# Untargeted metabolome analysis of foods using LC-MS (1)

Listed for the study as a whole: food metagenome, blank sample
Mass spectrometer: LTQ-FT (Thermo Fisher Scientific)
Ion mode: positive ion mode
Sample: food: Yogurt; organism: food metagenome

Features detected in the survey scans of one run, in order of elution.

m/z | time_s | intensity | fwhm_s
361.278 | 4976 | 5.0e3 | 75
562.950 | 4979 | 7.0e3 | 18
1120.609 | 4979 | 4.8e3 | 55
964.825 | 4982 | 7.6e3 | 12
378.212 | 4982 | 5.4e3 | 32
381.243 | 4991 | 1.3e4 | 232
341.250 | 4994 | 6.5e4 | 227
376.287 | 4994 | 3.8e4 | 108
397.217 | 4994 | 9.0e3 | 92
313.237 | 4994 | 6.8e3 | 459
612.644 | 4994 | 4.8e3 | 72
390.303 | 4997 | 1.7e4 | 226
317.268 | 4997 | 6.5e3 | 21
299.258 | 4997 | 5.0e3 | 59
632.402 | 5000 | 5.8e3 | 23
673.222 | 5014 | 5.2e3 | 35
614.737 | 5014 | 4.8e3 | 26
562.949 | 5019 | 6.7e3 | 27
540.424 | 5022 | 5.5e3 | 24
430.388 | 5030 | 7.5e3 | 27
454.246 | 5030 | 4.6e3 | 25
300.289 | 5032 | 1.7e4 | 33
563.832 | 5035 | 5.7e3 | 141
613.799 | 5038 | 7.4e3 | 20
613.811 | 5048 | 7.5e3 | 18
959.670 | 5050 | 5.9e3 | 63
806.427 | 5055 | 2.3e4 | 33
285.224 | 5069 | 9.4e3 | 65
614.738 | 5073 | 5.8e3 | 211
408.314 | 5075 | 6.3e3 | 153
613.810 | 5077 | 8.0e3 | 26
962.239 | 5080 | 8.6e3 | 149
560.319 | 5080 | 4.9e3 | 248
323.240 | 5085 | 9.3e3 | 110
280.263 | 5085 | 5.7e3 | 18
748.639 | 5085 | 4.6e3 | 116
395.301 | 5089 | 7.9e3 | 167
279.159 | 5095 | 4.9e3 | 32
399.253 | 5100 | 9.6e3 | 204
394.298 | 5107 | 3.1e4 | 256
517.715 | 5113 | 7.0e3 | 60
962.240 | 5113 | 7.0e3 | 25
415.227 | 5118 | 1.2e4 | 245
673.215 | 5118 | 4.8e3 | 38
750.201 | 5127 | 5.5e3 | 29
400.378 | 5132 | 5.1e3 | 27
271.190 | 5132 | 4.5e3 | 45
454.291 | 5134 | 7.9e3 | 33
454.247 | 5134 | 4.5e3 | 69
675.749 | 5136 | 4.5e3 | 15
279.232 | 5151 | 1.0e4 | 50
967.419 | 5151 | 4.8e3 | 70
563.832 | 5156 | 5.6e3 | 132
747.081 | 5161 | 4.8e3 | 54
748.638 | 5161 | 4.5e3 | 56
409.279 | 5167 | 5.1e3 | 187
964.817 | 5170 | 6.8e3 | 55
967.410 | 5170 | 5.2e3 | 37
836.596 | 5170 | 4.7e3 | 20
480.308 | 5173 | 2.4e4 | 28
273.242 | 5176 | 2.3e4 | 28
255.232 | 5181 | 1.4e4 | 36
517.715 | 5181 | 6.8e3 | 583
562.950 | 5184 | 6.8e3 | 25
677.015 | 5184 | 4.5e3 | 63
748.541 | 5201 | 7.4e3 | 22
269.211 | 5208 | 6.9e3 | 96
673.219 | 5208 | 4.9e3 | 145
280.263 | 5219 | 8.0e3 | 37
1124.101 | 5219 | 4.5e3 | 117
704.514 | 5225 | 7.3e3 | 23
750.201 | 5228 | 6.2e3 | 166
240.196 | 5234 | 6.1e3 | 26
375.256 | 5234 | 4.7e3 | 294
199.169 | 5237 | 1.5e4 | 26
431.244 | 5237 | 6.3e3 | 788
843.091 | 5240 | 6.8e3 | 240
273.242 | 5243 | 7.9e3 | 20
255.232 | 5245 | 1.1e4 | 27
660.487 | 5245 | 6.9e3 | 22
200.201 | 5245 | 6.3e3 | 25
562.950 | 5248 | 6.7e3 | 69
959.672 | 5254 | 5.4e3 | 72
612.645 | 5254 | 4.5e3 | 17
314.269 | 5259 | 8.8e3 | 137
616.462 | 5263 | 7.8e3 | 22
964.820 | 5266 | 5.7e3 | 40
519.209 | 5266 | 4.5e3 | 74
613.807 | 5268 | 7.1e3 | 25
204.086 | 5268 | 5.6e3 | 568
572.436 | 5281 | 7.0e3 | 21
382.441 | 5281 | 5.8e3 | 92
959.680 | 5281 | 5.2e3 | 25
1024.625 | 5289 | 6.2e3 | 19
480.308 | 5295 | 1.5e4 | 31
267.172 | 5306 | 1.7e4 | 25
528.411 | 5306 | 6.3e3 | 22
980.593 | 5312 | 1.1e4 | 35
962.241 | 5314 | 6.8e3 | 11
561.194 | 5319 | 5.3e3 | 31
